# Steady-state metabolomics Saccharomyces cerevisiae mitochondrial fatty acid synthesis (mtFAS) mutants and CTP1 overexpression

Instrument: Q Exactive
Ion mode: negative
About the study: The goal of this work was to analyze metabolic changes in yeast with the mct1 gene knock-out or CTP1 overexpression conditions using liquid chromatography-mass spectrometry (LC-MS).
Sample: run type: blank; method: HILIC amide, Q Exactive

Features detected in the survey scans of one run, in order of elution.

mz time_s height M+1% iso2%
158.073 636 9.4e5 - -
81.046 636 9.2e5 - -
164.083 636 9.0e5 - -
203.094 636 8.5e5 - -
108.057 636 8.3e5 - -
182.047 636 8.3e5 - -
138.068 636 7.9e5 - -
223.074 636 7.4e5 - -
224.094 636 6.9e5 - -
199.063 636 6.9e5 - -
135.068 636 6.6e5 - -
199.074 636 6.6e5 - -
252.100 636 6.5e5 - -
197.083 636 6.5e5 - -
164.047 636 6.5e5 - -
160.063 636 6.4e5 - -
166.062 636 6.4e5 - -
191.094 636 6.4e5 - -
178.099 636 6.3e5 - -
176.083 636 6.2e5 - -
195.068 636 6.2e5 - -
162.079 636 6.2e5 - -
104.026 636 6.1e5 - -
185.047 636 6.1e5 - -
188.058 636 6.0e5 - -
123.020 636 5.8e5 - -
117.046 636 5.8e5 - -
186.079 636 3.0e6 10 12
172.063 636 2.9e6 - -
275.011 636 2.7e6 - -
116.026 636 2.7e6 - -
198.079 636 2.6e6 - -
194.974 636 2.5e6 - -
105.046 636 2.5e6 - -
144.057 636 2.5e6 - -
122.036 636 2.2e6 - -
146.073 636 2.0e6 - -
173.083 636 1.9e6 - -
175.063 636 1.8e6 - -
210.079 636 1.8e6 - -
183.068 636 1.7e6 - -
156.057 636 1.6e6 - -
162.068 636 1.6e6 - -
89.015 636 1.6e6 - -
213.090 636 1.6e6 - -
160.052 636 1.6e6 - -
184.063 636 1.5e6 - -
185.083 636 1.5e6 - -
93.010 636 1.4e6 - -
225.090 636 1.4e6 - -
277.009 636 1.4e6 - -
173.047 636 1.4e6 - -
142.041 636 1.3e6 - -
212.094 636 1.3e6 - -
196.063 636 1.3e6 - -
161.047 636 1.3e6 - -
155.037 636 1.2e6 - -
169.052 636 1.2e6 - -
119.025 636 1.2e6 - -
149.047 636 1.1e6 - -
143.037 636 1.1e6 - -
120.021 636 1.1e6 - -
158.047 636 1.1e6 - -
201.078 636 1.0e6 - -
237.090 636 1.0e6 - -
202.074 636 1.0e6 - -
214.074 636 9.6e5 - -
158.036 636 9.5e5 - -
174.079 636 8.5e5 - -
216.089 636 8.4e5 - -
115.031 636 8.4e5 - -
117.021 636 8.4e5 - -
211.074 636 8.1e5 - -
188.094 636 7.8e5 - -
135.057 636 7.2e5 - -
239.105 636 7.2e5 - -
159.032 636 7.2e5 - -
228.089 636 7.2e5 - -
150.031 636 7.1e5 - -
147.032 636 7.1e5 - -
119.062 636 6.9e5 - -
176.047 636 6.4e5 - -
119.037 636 6.1e5 - -
172.052 636 6.1e5 - -
215.094 636 6.0e5 - -
141.021 636 6.0e5 - -
181.052 636 6.0e5 - -
205.073 636 5.9e5 - -
227.105 636 5.9e5 - -
100.934 637 2.2e6 - -
116.921 637 6.6e5 - -
110.036 638 3.0e6 - -
275.011 638 1.9e6 - -
194.974 638 1.7e6 - -
196.972 638 7.7e5 - -
95.917 638 6.0e5 - -
147.032 638 8.7e5 - -
82.030 639 1.1e6 - -
82.041 640 1.4e6 - -
135.032 640 8.2e5 - -
211.074 640 1.3e6 - -
158.073 640 1.1e6 - -
224.094 640 1.1e6 - -
181.052 640 8.5e5 - -
132.061 640 8.2e5 - -
176.083 640 8.2e5 - -
94.030 640 6.0e5 - -
241.085 640 5.9e5 - -
89.015 640 2.1e6 - -
169.052 640 1.7e6 - -
277.009 640 1.2e6 - -
158.036 640 8.5e5 - -
124.016 640 7.8e5 - -
197.083 640 7.6e5 - -
118.005 640 7.3e5 - -
172.071 640 7.2e5 - -
170.047 640 7.1e5 - -
144.021 640 6.5e5 - -
120.021 641 1.7e6 - -
275.011 642 2.7e6 - -
194.974 642 2.2e6 - -
95.917 642 2.5e6 - -
116.026 642 3.5e6 - -
122.036 642 3.3e6 - -
150.068 642 3.2e6 - -
105.046 642 3.1e6 - -
124.052 642 3.1e6 - -
96.057 642 3.0e6 - -
173.083 642 2.9e6 - -
123.057 642 2.7e6 - -
175.063 642 2.6e6 9 -
146.073 642 2.5e6 - -
225.090 642 2.5e6 - -
107.038 642 2.5e6 - -
82.030 642 2.3e6 - -
210.079 642 2.3e6 - -
196.063 642 2.2e6 - -
183.068 642 2.2e6 - -
95.025 642 2.2e6 - -
189.078 642 2.2e6 - -
185.083 642 2.2e6 - -
107.025 642 2.1e6 - -
184.063 642 2.1e6 - -
161.084 642 2.1e6 - -
93.010 642 2.1e6 - -
191.058 642 2.0e6 - -
162.068 642 2.0e6 - -
146.036 642 2.0e6 - -
200.094 642 1.9e6 - -
187.063 642 1.9e6 - -
237.089 642 1.9e6 15 -
173.047 642 1.9e6 - -
149.047 642 1.9e6 - -
177.078 642 1.9e6 - -
212.094 642 1.9e6 13 -
156.057 642 1.8e6 - -
160.052 642 1.8e6 - -
82.041 642 1.8e6 - -
155.037 642 1.7e6 - -
202.074 642 1.7e6 - -
121.041 642 1.7e6 - -
133.041 642 1.7e6 - -
161.047 642 1.6e6 - -
252.100 642 1.6e6 - -
174.079 642 1.5e6 - -
142.041 642 1.5e6 - -
119.025 642 1.5e6 - -
81.046 642 1.5e6 - -
143.037 642 1.5e6 - -
158.047 642 1.5e6 - -
108.057 642 1.4e6 - -
134.073 642 1.3e6 - -
188.094 642 1.3e6 - -
228.089 642 1.3e6 - -
214.074 642 1.3e6 - -
216.089 642 1.2e6 - -
201.078 642 1.2e6 - -
174.067 642 1.2e6 - -
227.105 642 1.2e6 - -
117.021 642 1.1e6 - -
182.047 642 1.1e6 - -
115.031 642 1.1e6 - -
104.026 642 1.1e6 - -
239.105 642 1.1e6 - -
138.068 642 1.0e6 - -
160.063 642 1.0e6 - -
119.062 642 1.0e6 - -
108.021 642 1.0e6 - -
159.031 642 1.0e6 - -
162.079 642 1.0e6 - -
178.099 642 1.0e6 - -
251.105 642 9.9e5 - -
164.083 642 9.6e5 - -
199.074 642 9.6e5 - -
203.094 642 9.6e5 - -
147.032 642 9.5e5 - -
205.073 642 9.4e5 - -
150.031 642 9.3e5 - -
223.074 642 9.2e5 - -
191.094 642 9.1e5 - -
188.058 642 9.0e5 - -
79.030 642 8.9e5 - -
190.074 642 8.9e5 - -
195.068 642 8.7e5 - -
204.089 642 8.5e5 - -
135.057 642 8.4e5 - -
164.047 642 8.3e5 - -
166.062 642 8.2e5 - -
125.036 642 8.1e5 - -
137.036 642 7.9e5 - -
222.079 642 7.6e5 - -
170.073 642 7.5e5 - -
176.047 642 7.4e5 - -
230.105 642 7.4e5 - -
200.058 642 7.3e5 - -
266.116 642 7.3e5 - -
172.052 642 7.1e5 - -
140.047 642 7.0e5 - -
199.063 642 6.9e5 - -
119.037 642 6.9e5 - -
117.046 642 6.8e5 - -
165.078 642 6.8e5 - -
255.100 642 6.8e5 - -
129.046 642 6.7e5 - -
151.052 642 6.6e5 - -
238.085 642 6.6e5 - -
123.020 642 6.5e5 - -
97.041 642 6.5e5 - -
111.020 642 6.5e5 - -
201.090 642 6.4e5 - -
148.063 642 6.2e5 - -
226.074 642 6.1e5 - -
185.047 642 6.1e5 - -
214.110 642 6.0e5 - -
215.094 642 6.0e5 - -
94.041 642 6.0e5 - -
187.074 642 5.8e5 - -
99.020 643 8.2e5 - -
588.897 643 7.0e5 - -
102.957 643 6.0e5 - -
180.973 643 2.0e6 - -
219.992 643 2.0e6 - -
111.000 644 1.9e6 - -
277.009 644 1.0e6 - -
275.011 644 2.4e6 - -
96.057 644 2.4e6 - -
82.030 644 1.8e6 - -
81.046 644 1.2e6 - -
131.045 644 8.8e5 - -
160.063 644 8.7e5 - -
132.061 644 8.4e5 - -
146.056 644 8.3e5 - -
100.004 644 7.1e5 - -
118.042 644 3.4e6 - -
452.923 645 1.6e6 - -
520.909 645 1.1e6 - -
96.057 645 2.2e6 - -
95.917 645 2.1e6 - -
97.005 645 6.4e5 - -
100.934 646 2.9e6 - -
182.989 646 2.6e6 - -
248.973 646 1.2e6 - -
244.985 646 1.2e6 - -
144.924 646 9.3e5 - -
130.993 646 6.6e5 - -
194.989 646 6.0e5 - -
114.020 646 8.3e5 - -
146.073 646 3.5e6 10 19
107.038 646 3.2e6 - -
96.057 646 3.2e6 - -
107.025 646 3.2e6 - -
161.084 646 2.9e6 - -
82.030 646 2.7e6 - -
275.011 646 2.5e6 - -
82.041 646 2.5e6 - -
162.068 646 2.5e6 - -
123.057 646 2.4e6 - -
95.025 646 2.1e6 - -
134.073 646 1.8e6 - -
121.041 646 1.8e6 - -
108.057 646 1.6e6 - -
104.026 646 1.4e6 - -
108.021 646 1.4e6 - -
81.046 646 1.4e6 - -
164.083 646 1.3e6 - -
138.068 646 1.3e6 - -
119.062 646 1.3e6 - -
166.062 646 1.2e6 - -
125.036 646 1.0e6 - -
99.020 646 9.7e5 - -
79.030 646 8.8e5 - -
94.041 646 8.6e5 - -
117.046 646 8.0e5 - -
98.025 646 7.2e5 - -
147.057 646 7.1e5 - -
138.031 646 6.9e5 - -
123.068 646 6.5e5 - -
151.013 646 6.0e5 - -
164.066 646 5.9e5 - -
106.046 647 3.0e6 - -
120.021 647 2.8e6 - -
117.021 647 1.9e6 - -
141.021 647 1.8e6 - -
118.005 647 1.5e6 - -
102.010 647 1.0e6 - -
145.016 647 9.9e5 - -
121.028 647 9.9e5 - -
103.018 647 7.3e5 - -
101.000 647 7.0e5 - -
146.036 647 3.5e6 - -
106.046 647 1.9e6 - -
114.937 647 1.2e6 - -
176.083 647 9.8e5 - -
114.010 647 9.5e5 - -
230.105 647 9.0e5 - -
176.047 647 8.7e5 - -
240.089 647 8.7e5 - -
97.041 647 8.5e5 - -
167.037 647 5.8e5 - -
108.040 647 1.3e6 - -
205.073 647 1.1e6 - -
121.056 647 8.0e5 - -
77.014 647 7.2e5 - -
213.079 647 7.2e5 - -
199.082 647 6.7e5 - -
84.029 647 6.1e5 - -
187.099 647 6.0e5 - -
106.049 647 6.0e5 - -
95.917 648 2.8e6 - -
127.889 648 5.8e5 - -
82.041 648 2.1e6 - -
275.011 648 2.4e6 - -
219.992 649 1.3e6 - -
173.083 649 3.4e6 - -
156.057 649 3.0e6 - -
119.025 649 2.5e6 - -
131.045 649 1.6e6 - -
144.044 649 1.1e6 - -
197.083 649 1.0e6 - -
215.105 649 8.4e5 - -
129.046 649 7.5e5 - -
156.032 649 6.2e5 - -
180.973 650 2.9e6 - -
111.000 650 2.9e6 - -
100.934 650 1.9e6 - -
588.898 650 1.3e6 - -
180.990 650 1.1e6 - -
306.919 650 9.7e5 - -
116.921 650 9.1e5 - -
238.932 650 8.5e5 - -
230.986 650 8.1e5 - -
93.010 651 3.3e6 - -
185.083 651 2.5e6 - -
159.031 651 2.4e6 - -
160.052 651 2.3e6 - -
142.041 651 2.3e6 - -
95.917 651 2.2e6 - -
174.079 651 2.2e6 - -
149.047 651 2.1e6 - -
82.041 651 2.1e6 - -
147.031 651 2.0e6 - -
117.021 651 1.9e6 - -
158.073 651 1.4e6 - -
228.089 651 1.4e6 - -
115.031 651 1.3e6 - -
200.058 651 1.3e6 - -
181.052 651 1.3e6 - -
240.100 651 1.3e6 - -
158.055 651 1.3e6 - -
132.021 651 1.2e6 - -
164.047 651 1.2e6 - -
85.004 651 1.2e6 - -
178.099 651 1.1e6 - -
144.021 651 1.1e6 - -
222.079 651 9.7e5 - -
160.071 651 8.7e5 - -
242.105 651 8.1e5 - -
218.105 651 8.1e5 - -
257.116 651 6.7e5 - -
262.084 651 6.6e5 - -
209.058 651 6.5e5 - -
151.063 651 6.0e5 - -
268.095 651 8.7e5 - -
227.069 651 7.5e5 - -
215.069 651 6.6e5 - -
230.068 651 6.6e5 - -
318.122 651 6.1e5 - -
228.101 651 6.1e5 - -
175.063 652 3.4e6 12 -
211.074 652 3.4e6 - -
155.037 652 3.1e6 - -
200.094 652 3.1e6 - -
196.063 652 3.0e6 12 -
183.068 652 3.0e6 - -
169.052 652 3.0e6 - -
158.047 652 3.0e6 9 -
143.037 652 2.8e6 - -
212.094 652 2.7e6 - -
173.047 652 2.7e6 - -
189.078 652 2.5e6 14 -
